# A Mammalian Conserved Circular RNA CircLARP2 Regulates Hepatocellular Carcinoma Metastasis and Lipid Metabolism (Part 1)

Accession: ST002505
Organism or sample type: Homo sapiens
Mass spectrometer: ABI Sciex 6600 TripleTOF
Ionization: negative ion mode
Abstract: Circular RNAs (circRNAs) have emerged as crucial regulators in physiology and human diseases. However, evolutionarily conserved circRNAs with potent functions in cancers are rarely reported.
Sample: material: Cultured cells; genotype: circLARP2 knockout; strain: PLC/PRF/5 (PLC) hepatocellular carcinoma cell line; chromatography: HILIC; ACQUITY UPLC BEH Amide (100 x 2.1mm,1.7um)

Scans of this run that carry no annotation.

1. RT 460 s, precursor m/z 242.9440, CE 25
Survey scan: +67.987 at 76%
146.9608 26
174.9559 100

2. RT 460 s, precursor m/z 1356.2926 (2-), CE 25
87.0079 55
89.0236 10
100.0396 7
101.0237 11
113.0238 8
126.0554 7
142.0502 11
143.0347 7
290.0892 100
291.0925 29
292.0953 6
861.6207 6
1064.6926 15
1065.6985 10

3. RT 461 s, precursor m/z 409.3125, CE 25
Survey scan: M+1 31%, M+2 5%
409.3127 100

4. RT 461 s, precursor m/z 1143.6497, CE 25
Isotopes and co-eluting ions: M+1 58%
91.0286 3
156.9224 3
301.8975 6
330.2386 4
946.1948 4
1143.6521 100

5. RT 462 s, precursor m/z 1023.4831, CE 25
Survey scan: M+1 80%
112.9851 48
238.2505 20
252.8080 17
281.2502 72
327.2343 45
390.1333 19
478.7398 20
532.7397 21
732.7236 23
819.5213 100

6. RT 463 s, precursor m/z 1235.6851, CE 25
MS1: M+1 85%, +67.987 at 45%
87.0081 69
198.0514 26
214.1993 35
214.2189 65
290.0879 30
301.9037 38
306.0846 100
328.0682 79
423.0366 33
611.8350 34
917.1652 30
1167.7067 46
1189.6660 43

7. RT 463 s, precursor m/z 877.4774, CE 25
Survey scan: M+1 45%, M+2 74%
158.1896 20
216.0469 23
281.2503 100
327.2326 63
352.3053 23
819.5208 48

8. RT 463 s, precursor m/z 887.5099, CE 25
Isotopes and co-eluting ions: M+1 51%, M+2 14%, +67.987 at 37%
152.9957 12
281.2495 100
283.2450 25
327.2346 61
360.7163 4
746.0208 4
764.2411 3
819.5223 82

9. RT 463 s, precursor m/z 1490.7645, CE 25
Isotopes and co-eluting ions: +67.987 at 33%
216.2094 96
290.0898 100
301.9436 85
310.8476 72
1402.7144 86

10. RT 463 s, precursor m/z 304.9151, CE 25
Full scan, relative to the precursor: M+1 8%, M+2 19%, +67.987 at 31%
146.9608 17
174.9560 100
304.9170 4

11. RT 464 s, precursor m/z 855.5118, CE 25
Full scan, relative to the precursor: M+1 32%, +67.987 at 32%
112.9849 100
180.9735 11
195.7650 4
227.2018 4
338.9768 4
346.1097 5
659.5204 4
715.0427 5

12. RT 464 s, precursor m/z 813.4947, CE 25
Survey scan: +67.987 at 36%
121.0087 10
173.0950 11
253.2177 100
281.2504 100
320.0762 12
594.6162 12
745.5082 49

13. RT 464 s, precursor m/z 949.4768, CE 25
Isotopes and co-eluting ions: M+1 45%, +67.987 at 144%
75.9006 10
195.9774 12
281.2507 15
310.9882 23
328.9971 100
452.5405 12
547.2405 14
593.2339 15
639.2256 14
745.5063 14
881.5347 27

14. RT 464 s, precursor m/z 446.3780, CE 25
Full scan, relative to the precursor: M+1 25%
174.9558 15
242.9444 6
333.0800 2
446.3785 100

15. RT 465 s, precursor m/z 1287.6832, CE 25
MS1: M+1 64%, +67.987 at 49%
87.0079 49
275.8606 17
290.0901 100
312.0726 38
784.5744 16
1151.7058 28
1173.7062 17

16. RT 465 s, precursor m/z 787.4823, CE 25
112.9849 100
659.5159 9
719.4903 4

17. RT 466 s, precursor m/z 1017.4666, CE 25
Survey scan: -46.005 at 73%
90.0391 59
99.4714 67
102.3313 57
206.6512 55
217.2649 81
575.2316 100

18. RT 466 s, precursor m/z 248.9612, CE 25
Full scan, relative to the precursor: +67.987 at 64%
112.9849 100
180.9091 7

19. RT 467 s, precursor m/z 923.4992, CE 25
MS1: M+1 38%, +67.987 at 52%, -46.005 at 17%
112.9849 100
180.9730 11
248.9610 6
301.9476 4
327.2352 3

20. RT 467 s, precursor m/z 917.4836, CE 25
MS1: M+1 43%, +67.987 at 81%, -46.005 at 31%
146.9607 9
174.9559 100
242.9450 12

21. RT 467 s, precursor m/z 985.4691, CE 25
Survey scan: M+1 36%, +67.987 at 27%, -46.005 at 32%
112.9844 4
122.0021 4
146.9606 9
174.9558 100
242.9440 48
310.9305 4
466.3158 3

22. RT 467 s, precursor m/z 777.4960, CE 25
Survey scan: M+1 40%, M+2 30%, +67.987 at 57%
102.9560 100
411.3648 5
579.3737 5
595.3987 4
659.5185 14

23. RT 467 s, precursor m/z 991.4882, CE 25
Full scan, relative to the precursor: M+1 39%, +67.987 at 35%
112.9849 100
130.8969 4
135.0442 5
169.0697 4
180.9734 20
248.9615 29
297.7748 5

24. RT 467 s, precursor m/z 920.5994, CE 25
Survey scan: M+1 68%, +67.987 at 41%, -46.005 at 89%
99.0895 26
101.0235 35
114.8409 22
143.0341 26
162.9415 25
174.9562 46
179.0557 33
694.5305 32
874.5882 100

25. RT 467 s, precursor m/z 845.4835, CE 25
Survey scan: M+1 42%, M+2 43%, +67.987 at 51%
89.0314 7
102.9560 100
170.1039 8
230.1312 7
262.3225 7
307.2661 66
327.2355 37
346.6771 8
395.1209 8
659.5130 17

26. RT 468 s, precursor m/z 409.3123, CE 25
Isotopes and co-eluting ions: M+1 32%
110.7498 1
129.3428 1
340.6507 1
409.3127 100

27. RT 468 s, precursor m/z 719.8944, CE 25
78.9582 8
168.0429 28
659.5162 100
660.5200 22

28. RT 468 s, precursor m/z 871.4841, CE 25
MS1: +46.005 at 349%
112.9849 100
259.2950 16
309.0559 14
659.5132 23

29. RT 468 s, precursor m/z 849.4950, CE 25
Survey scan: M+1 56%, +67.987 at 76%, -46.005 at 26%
146.9608 26
174.9559 100

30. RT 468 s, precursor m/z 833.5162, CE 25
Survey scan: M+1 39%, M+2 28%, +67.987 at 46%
115.9198 27
130.9831 27
158.9777 100
263.9114 6
833.5186 11

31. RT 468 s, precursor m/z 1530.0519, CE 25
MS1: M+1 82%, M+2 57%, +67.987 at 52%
112.9849 100
180.9727 10
329.2934 3
332.8080 3
551.0237 3
659.5154 27
1462.1615 4

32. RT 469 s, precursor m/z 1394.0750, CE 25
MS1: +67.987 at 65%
78.9582 4
168.0428 8
659.5161 100

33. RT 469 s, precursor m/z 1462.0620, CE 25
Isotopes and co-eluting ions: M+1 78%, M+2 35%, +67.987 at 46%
112.9849 100
168.0430 3
301.9041 5
659.5154 38

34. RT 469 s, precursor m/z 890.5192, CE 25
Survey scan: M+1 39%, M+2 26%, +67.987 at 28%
101.1035 6
112.9849 100
843.1733 8

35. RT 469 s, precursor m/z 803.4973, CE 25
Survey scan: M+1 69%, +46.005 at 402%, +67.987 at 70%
77.9065 14
79.0446 13
128.9594 30
253.2190 18
301.2198 20
301.9493 20
659.5160 100
688.9933 15
735.4783 17

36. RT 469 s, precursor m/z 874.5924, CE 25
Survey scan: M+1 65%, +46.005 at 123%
89.0237 81
101.0236 59
113.0233 41
117.9347 29
143.0345 33
161.0452 59
179.0570 61
217.9358 33
532.4767 44
874.5959 100

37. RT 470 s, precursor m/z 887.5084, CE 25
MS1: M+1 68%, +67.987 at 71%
110.9754 9
112.9849 20
156.9063 10
168.1096 10
281.2492 100
283.2445 23
327.2363 50
750.9962 11
819.5222 84

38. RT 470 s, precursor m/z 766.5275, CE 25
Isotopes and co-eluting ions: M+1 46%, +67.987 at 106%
105.8649 13
190.0544 12
227.2020 41
243.1974 99
255.2341 74
260.1620 13
271.2289 100
324.1348 13
706.5276 41

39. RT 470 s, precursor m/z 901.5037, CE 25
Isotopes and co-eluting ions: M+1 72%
158.9776 100
226.9668 17
507.8428 10
513.6613 11
805.7125 12
825.3936 11

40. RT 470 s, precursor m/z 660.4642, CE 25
78.9582 37
122.9845 5
168.0429 100
169.0464 13

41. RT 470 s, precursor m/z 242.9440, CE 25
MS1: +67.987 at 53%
146.9607 28
174.9559 100

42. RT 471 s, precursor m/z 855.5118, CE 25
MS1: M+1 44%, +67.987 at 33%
112.9849 100
180.9730 11
659.5167 9

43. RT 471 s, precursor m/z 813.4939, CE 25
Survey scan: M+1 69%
132.9670 10
216.2093 21
249.7621 11
253.2174 90
281.2489 100
387.7626 9
421.9381 11
745.5043 83

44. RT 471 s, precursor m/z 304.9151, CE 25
146.9607 16
174.9559 100
216.1104 4
304.9145 4

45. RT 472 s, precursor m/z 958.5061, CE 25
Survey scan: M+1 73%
112.9851 100
300.6899 8
303.7522 8
326.9036 8
375.2375 8
396.4531 7
418.9826 9
748.7243 9

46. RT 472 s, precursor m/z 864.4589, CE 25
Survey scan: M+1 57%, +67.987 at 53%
78.6822 15
79.9529 15
267.9687 100
380.5941 16

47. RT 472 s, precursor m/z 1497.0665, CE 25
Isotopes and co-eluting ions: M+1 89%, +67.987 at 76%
168.0426 10
170.8032 8
211.8762 8
311.8322 8
347.7452 7
414.6847 9
659.5167 100
770.6103 8

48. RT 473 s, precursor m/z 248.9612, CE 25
112.9849 100
180.9095 8

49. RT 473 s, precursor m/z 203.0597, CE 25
113.0599 4
114.9381 11
118.9655 10
156.9993 5
158.9983 6
160.8929 4
161.0130 100
184.9502 6
203.0600 26

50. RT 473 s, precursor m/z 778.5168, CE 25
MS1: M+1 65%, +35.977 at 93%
102.9558 22
136.0757 4
141.0462 3
159.8040 3
165.9269 3
288.0039 5
390.9347 3
410.2827 4
420.1496 4
469.9026 5
660.5125 5
718.5643 4
778.5183 100

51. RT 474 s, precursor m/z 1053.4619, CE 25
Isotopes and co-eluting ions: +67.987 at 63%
84.0216 15
174.9563 100
242.9439 87
301.9491 54
381.0244 15
604.0353 16
838.0193 19

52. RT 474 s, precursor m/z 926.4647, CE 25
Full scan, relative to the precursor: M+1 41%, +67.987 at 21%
112.9849 100
180.9735 14
185.1547 3
211.1431 4
213.2556 3
248.9606 3

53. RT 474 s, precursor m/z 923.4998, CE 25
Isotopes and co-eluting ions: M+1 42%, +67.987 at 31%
75.0510 5
112.9849 100
134.1295 6
152.9199 4
180.9729 12
248.9622 6
309.1199 5
371.7789 6
422.8810 6
439.1559 5

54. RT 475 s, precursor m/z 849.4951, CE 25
102.9561 13
112.9849 7
120.0757 5
137.8624 5
146.9607 22
174.9561 97
253.2179 100
254.2210 48
301.2186 6
327.2346 17
328.2377 13
458.0200 5
659.2408 6
789.5280 32

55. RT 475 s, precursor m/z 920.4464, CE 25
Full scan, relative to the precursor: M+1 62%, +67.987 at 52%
146.9607 11
174.9559 100
242.9444 11
301.9021 5

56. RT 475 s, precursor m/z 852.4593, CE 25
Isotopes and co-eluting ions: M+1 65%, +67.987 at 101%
118.9648 5
146.9607 30
174.9559 100
639.0978 3

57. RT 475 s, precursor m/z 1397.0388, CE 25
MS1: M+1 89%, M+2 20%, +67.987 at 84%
125.8803 4
128.8649 4
167.7990 4
168.0435 10
227.2018 8
315.2066 5
659.5161 100
992.4007 4
1061.6934 5

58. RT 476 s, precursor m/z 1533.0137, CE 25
75.0624 10
90.7574 11
95.3410 11
99.4078 11
103.8764 11
106.7476 12
112.9850 100
293.4845 13
527.4328 12
535.3145 14
659.5220 19

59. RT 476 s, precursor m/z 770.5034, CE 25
92.9270 58
255.2341 75
281.2507 100
311.0359 56
674.0773 70

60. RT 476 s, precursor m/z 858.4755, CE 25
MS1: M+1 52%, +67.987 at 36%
112.9850 100
152.9954 3
180.9728 9
241.0127 11
277.2179 4
279.2334 3
281.2495 4

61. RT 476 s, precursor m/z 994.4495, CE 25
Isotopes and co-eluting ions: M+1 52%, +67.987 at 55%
112.9849 100
174.9556 9
180.9734 30
248.9618 31
301.9032 14
400.0346 7
601.5905 7

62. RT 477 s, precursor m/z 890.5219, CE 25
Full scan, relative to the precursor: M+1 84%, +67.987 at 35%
112.9849 100
203.1101 12
267.9684 14
301.9028 22
650.4905 12

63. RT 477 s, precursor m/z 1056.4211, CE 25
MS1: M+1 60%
174.9561 100
242.9432 58
815.5705 12
829.7932 11
850.2053 10

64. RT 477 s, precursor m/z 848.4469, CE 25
102.9559 7
168.0424 4
253.2181 100
283.2444 12
301.2189 6
327.2347 36
478.2955 4
552.3099 3
788.5261 35

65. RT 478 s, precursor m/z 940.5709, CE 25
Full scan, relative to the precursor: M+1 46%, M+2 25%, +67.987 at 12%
102.9561 2
207.7598 1
384.7549 1
393.9917 2
399.3408 1
505.8476 2
940.5714 100

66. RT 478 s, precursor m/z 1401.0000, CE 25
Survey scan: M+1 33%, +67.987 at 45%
227.2021 100
228.2057 20
255.2352 9
389.9105 7
662.4730 37
663.4875 30

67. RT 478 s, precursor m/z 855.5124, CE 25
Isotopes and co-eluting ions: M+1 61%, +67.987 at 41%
112.9849 100
180.9729 10
551.3817 11
659.5115 14

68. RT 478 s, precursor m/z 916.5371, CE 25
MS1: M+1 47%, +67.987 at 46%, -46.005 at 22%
102.9558 24
112.9849 100
129.8822 5
157.1124 6
301.9489 10

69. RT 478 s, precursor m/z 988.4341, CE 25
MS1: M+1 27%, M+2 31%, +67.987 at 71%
94.8928 6
146.9612 7
174.9558 100
233.8704 6
242.9441 40
257.3113 5
624.3743 7
840.8610 6
963.0491 6

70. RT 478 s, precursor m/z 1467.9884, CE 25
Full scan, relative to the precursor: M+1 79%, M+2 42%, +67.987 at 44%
112.9849 100
145.8273 13
146.8646 12
175.9413 13
204.2300 16
241.1617 13
343.8542 13
733.0964 14
983.9956 13
1273.1567 15
1338.9913 15

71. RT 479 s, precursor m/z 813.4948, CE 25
112.9849 100
253.2178 4
281.2511 3
685.5330 9
745.5009 4

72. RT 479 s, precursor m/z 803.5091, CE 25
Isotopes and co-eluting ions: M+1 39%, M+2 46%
102.9561 100
281.2526 9
307.2886 8
461.0825 8
685.5278 12

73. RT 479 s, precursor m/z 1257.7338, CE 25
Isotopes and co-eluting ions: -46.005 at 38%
113.0238 100
161.0463 75
255.0445 72
343.7185 86

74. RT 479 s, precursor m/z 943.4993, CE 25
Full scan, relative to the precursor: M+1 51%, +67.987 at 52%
146.9608 10
174.9560 100
242.9453 11
269.8943 3

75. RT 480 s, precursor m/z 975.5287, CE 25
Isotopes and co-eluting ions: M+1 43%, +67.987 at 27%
241.0122 26
270.1644 8
270.2447 9
281.2505 35
301.9470 19
327.2331 20
417.2441 12
445.2234 9
501.7163 9
502.1372 9
531.0836 11
579.2965 12
882.9240 10
907.5336 100

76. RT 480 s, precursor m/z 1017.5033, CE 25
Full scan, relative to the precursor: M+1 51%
80.8724 8
112.9848 100
180.9734 30
209.1804 8
238.0800 8
248.9611 31
749.6463 9

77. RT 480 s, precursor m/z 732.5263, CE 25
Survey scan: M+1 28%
89.0237 21
119.0660 18
253.2181 69
255.2336 19
271.2289 100
279.2331 20
281.2499 26
549.8861 21
607.8104 19
672.5155 37
682.3093 18
686.5257 56
732.5229 25

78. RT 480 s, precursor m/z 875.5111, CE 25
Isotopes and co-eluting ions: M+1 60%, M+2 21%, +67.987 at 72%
118.9657 4
146.9607 26
174.9560 100

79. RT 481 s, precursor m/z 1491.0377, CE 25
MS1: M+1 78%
76.0859 9
112.9851 100
200.8730 8
300.0614 11
540.9572 10
547.1464 11
685.5337 48
1399.0419 10

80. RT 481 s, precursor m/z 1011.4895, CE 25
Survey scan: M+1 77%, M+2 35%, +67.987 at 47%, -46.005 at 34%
112.9852 4
146.9606 6
174.9559 100
242.9437 43
281.8433 4
310.9317 6
480.4025 4
553.3297 5
685.5341 7
776.5884 4

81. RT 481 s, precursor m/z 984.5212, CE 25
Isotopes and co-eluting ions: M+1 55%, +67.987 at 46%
101.9767 13
112.9848 100
192.8967 15
367.2761 13
532.7760 15
594.0881 14

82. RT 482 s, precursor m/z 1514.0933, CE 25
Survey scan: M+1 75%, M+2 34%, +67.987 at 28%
112.9849 100
301.9442 4
685.5319 38
686.5354 3
745.5110 4

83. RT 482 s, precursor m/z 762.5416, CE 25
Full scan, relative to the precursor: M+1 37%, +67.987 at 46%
94.9187 22
183.1544 24
227.0739 27
227.2028 46
253.2175 33
300.7836 25
685.5330 100
702.5352 32
762.5392 36

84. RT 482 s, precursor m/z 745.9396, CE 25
78.9582 10
168.0429 33
685.5317 100
686.5354 33

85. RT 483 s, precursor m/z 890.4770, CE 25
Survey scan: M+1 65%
267.9691 100
352.0230 12
423.2925 16
512.5782 13
548.2328 15
577.7852 12
732.7289 13
784.4484 18
830.4568 15

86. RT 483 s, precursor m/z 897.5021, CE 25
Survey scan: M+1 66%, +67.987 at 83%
112.9851 100
218.0690 23
308.8982 22
685.5312 52

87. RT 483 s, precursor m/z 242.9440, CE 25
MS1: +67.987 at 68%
146.9609 24
174.9559 100

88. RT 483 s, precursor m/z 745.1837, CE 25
78.9582 5
168.0430 19
685.5320 100

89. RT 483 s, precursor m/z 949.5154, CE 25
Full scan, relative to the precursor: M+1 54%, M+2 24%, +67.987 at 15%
112.9849 100
138.9559 3
180.9727 9
248.9616 8

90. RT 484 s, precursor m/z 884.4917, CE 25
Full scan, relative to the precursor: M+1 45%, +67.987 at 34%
112.9850 100
113.8895 4
138.1217 3
152.9962 7
180.9734 8
241.0123 10
281.2506 6
303.2338 5

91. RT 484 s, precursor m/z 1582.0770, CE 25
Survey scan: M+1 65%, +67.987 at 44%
107.6938 6
112.9849 100
119.8497 6
133.4991 8
158.1239 6
174.9555 21
210.8532 6
216.1005 14
338.4897 7
375.5207 8
685.5334 26
964.6093 7
1507.1116 8
